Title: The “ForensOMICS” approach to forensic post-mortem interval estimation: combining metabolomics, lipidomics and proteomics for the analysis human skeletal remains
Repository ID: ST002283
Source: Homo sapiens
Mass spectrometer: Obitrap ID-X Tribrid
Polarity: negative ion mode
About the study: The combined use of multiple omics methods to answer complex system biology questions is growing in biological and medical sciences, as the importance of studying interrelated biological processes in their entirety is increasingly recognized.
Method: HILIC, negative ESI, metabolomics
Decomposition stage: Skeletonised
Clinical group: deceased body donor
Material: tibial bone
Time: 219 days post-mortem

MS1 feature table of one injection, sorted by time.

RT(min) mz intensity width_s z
1.91 829.331 3.6e4 6 -
1.91 613.105 3.5e4 3 -
1.91 545.246 3.5e4 4 -
1.91 801.094 3.0e4 3 -
1.91 494.150 2.8e4 9 -
1.91 354.029 2.7e4 5 -
1.91 355.173 2.7e4 8 -
1.92 825.448 7.3e4 6 -
1.92 726.285 6.0e4 8 1
1.92 375.023 5.2e4 8 -
1.92 828.485 5.1e4 6 -
1.92 511.078 5.0e4 6 -
1.92 355.153 4.8e4 15 -
1.92 651.373 4.7e4 13 -
1.92 868.501 4.6e4 8 -
1.92 372.064 4.4e4 6 -
1.92 667.427 4.1e4 5 -
1.92 385.142 4.0e4 4 -
1.92 409.143 3.9e4 9 -
1.92 804.464 3.5e4 3 -
1.92 1054.638 3.0e4 5 -
1.93 715.401 8.3e4 8 1
1.93 1078.685 6.6e4 6 1
1.93 1146.684 6.1e4 5 -
1.93 701.386 4.3e4 10 -
1.93 534.211 4.1e4 7 -
1.93 716.434 3.3e4 3 -
1.94 1128.673 1.2e5 5 1
1.94 854.408 9.4e4 5 1
1.94 794.501 8.9e4 7 1
1.94 861.507 5.6e4 8 -
1.94 818.456 5.2e4 7 -
1.94 557.122 5.0e4 5 -
1.94 546.248 4.0e4 5 -
1.94 808.420 3.1e4 3 -
1.94 705.372 3.1e4 6 -
1.94 648.187 2.9e4 7 -
1.95 997.617 9.1e4 6 1
1.95 784.471 7.7e4 6 1
1.95 883.489 6.4e4 6 -
